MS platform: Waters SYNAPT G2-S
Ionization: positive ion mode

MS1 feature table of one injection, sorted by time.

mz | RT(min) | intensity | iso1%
848.255 | 20.28 | 3.8e2 | -
238.022 | 20.28 | 3.3e2 | -
1107.810 | 20.30 | 3.4e2 | -
1105.809 | 20.30 | 4.4e2 | -
1186.336 | 20.30 | 3.3e2 | -
814.756 | 20.31 | 5.0e2 | -
697.258 | 20.31 | 3.2e2 | -
250.997 | 20.31 | 3.9e2 | -
1133.307 | 20.31 | 3.9e2 | -
975.284 | 20.31 | 3.7e2 | -
972.779 | 20.31 | 3.3e2 | -
192.067 | 20.32 | 3.3e2 | -
281.145 | 20.33 | 5.1e2 | -
947.270 | 20.33 | 4.6e2 | -
263.031 | 20.33 | 3.8e2 | -
1080.811 | 20.33 | 3.2e2 | -
824.725 | 20.33 | 3.2e2 | -
136.011 | 20.35 | 5.6e2 | -
485.197 | 20.35 | 4.3e2 | -
131.050 | 20.36 | 5.1e2 | -
850.744 | 20.36 | 3.8e2 | -
106.978 | 20.36 | 3.7e2 | -
1079.323 | 20.36 | 3.6e2 | -
361.352 | 20.36 | 3.2e2 | -
255.220 | 20.36 | 3.9e2 | -
361.080 | 20.36 | 3.8e2 | -
165.105 | 20.39 | 3.3e2 | -
820.696 | 20.39 | 3.3e2 | -
351.098 | 20.39 | 5.2e2 | -
347.164 | 20.39 | 4.8e2 | -
214.198 | 20.39 | 3.7e2 | -
206.133 | 20.39 | 3.4e2 | -
840.752 | 20.40 | 4.2e2 | -
867.250 | 20.40 | 3.8e2 | -
348.162 | 20.40 | 3.4e2 | -
945.779 | 20.41 | 6.3e2 | 71
182.185 | 20.41 | 5.1e2 | -
1080.322 | 20.41 | 5.0e2 | -
1133.331 | 20.41 | 3.8e2 | -
954.289 | 20.41 | 3.6e2 | -
265.041 | 20.41 | 3.3e2 | -
348.177 | 20.41 | 4.1e2 | -
264.097 | 20.41 | 3.7e2 | -
348.182 | 20.45 | 3.2e2 | -
117.035 | 20.48 | 5.3e2 | -
953.788 | 20.48 | 3.8e2 | -
298.169 | 20.48 | 6.8e2 | -
815.251 | 20.48 | 3.8e2 | -
867.273 | 20.49 | 6.1e2 | 65
363.190 | 20.49 | 4.4e2 | -
338.166 | 20.49 | 3.8e2 | -
179.050 | 20.49 | 3.8e2 | -
920.278 | 20.53 | 6.5e2 | -
88.075 | 20.53 | 6.5e2 | -
161.050 | 20.53 | 5.2e2 | -
974.284 | 20.53 | 4.0e2 | -
133.010 | 20.53 | 4.0e2 | -
213.091 | 20.53 | 6.0e2 | -
104.117 | 20.53 | 5.0e2 | -
241.228 | 20.53 | 4.5e2 | -
1051.812 | 20.53 | 3.9e2 | -
347.166 | 20.56 | 5.1e2 | -
814.257 | 20.56 | 3.8e2 | -
134.024 | 20.56 | 6.8e2 | -
293.039 | 20.56 | 6.5e2 | -
839.751 | 20.56 | 4.0e2 | 76
947.769 | 20.56 | 3.5e2 | -
214.084 | 20.56 | 3.5e2 | -
137.005 | 20.57 | 4.8e2 | -
1105.818 | 20.57 | 3.9e2 | -
246.073 | 20.57 | 3.7e2 | -
269.108 | 20.57 | 3.3e2 | -
232.099 | 20.57 | 4.5e2 | -
1107.802 | 20.57 | 3.6e2 | -
1080.809 | 20.57 | 3.4e2 | -
919.778 | 20.57 | 5.3e2 | -
973.778 | 20.57 | 4.0e2 | -
184.988 | 20.59 | 5.9e2 | -
395.049 | 20.60 | 5.7e2 | -
796.698 | 20.60 | 4.1e2 | -
169.142 | 20.60 | 3.6e2 | -
485.200 | 20.60 | 3.5e2 | -
128.116 | 20.60 | 3.5e2 | -
427.061 | 20.60 | 3.2e2 | -
79.054 | 20.61 | 6.3e2 | -
351.100 | 20.61 | 5.3e2 | -
476.685 | 20.61 | 4.3e2 | -
787.248 | 20.61 | 3.4e2 | 66
348.165 | 20.61 | 3.2e2 | -
237.052 | 20.62 | 5.8e2 | -
822.715 | 20.62 | 4.8e2 | -
365.208 | 20.62 | 3.8e2 | -
143.585 | 20.62 | 3.4e2 | -
192.069 | 20.65 | 4.4e2 | -
669.234 | 20.65 | 4.3e2 | -
250.995 | 20.65 | 4.0e2 | -
293.041 | 20.65 | 5.7e2 | -
161.049 | 20.65 | 4.9e2 | -
411.094 | 20.65 | 4.3e2 | -
79.984 | 20.65 | 3.8e2 | -
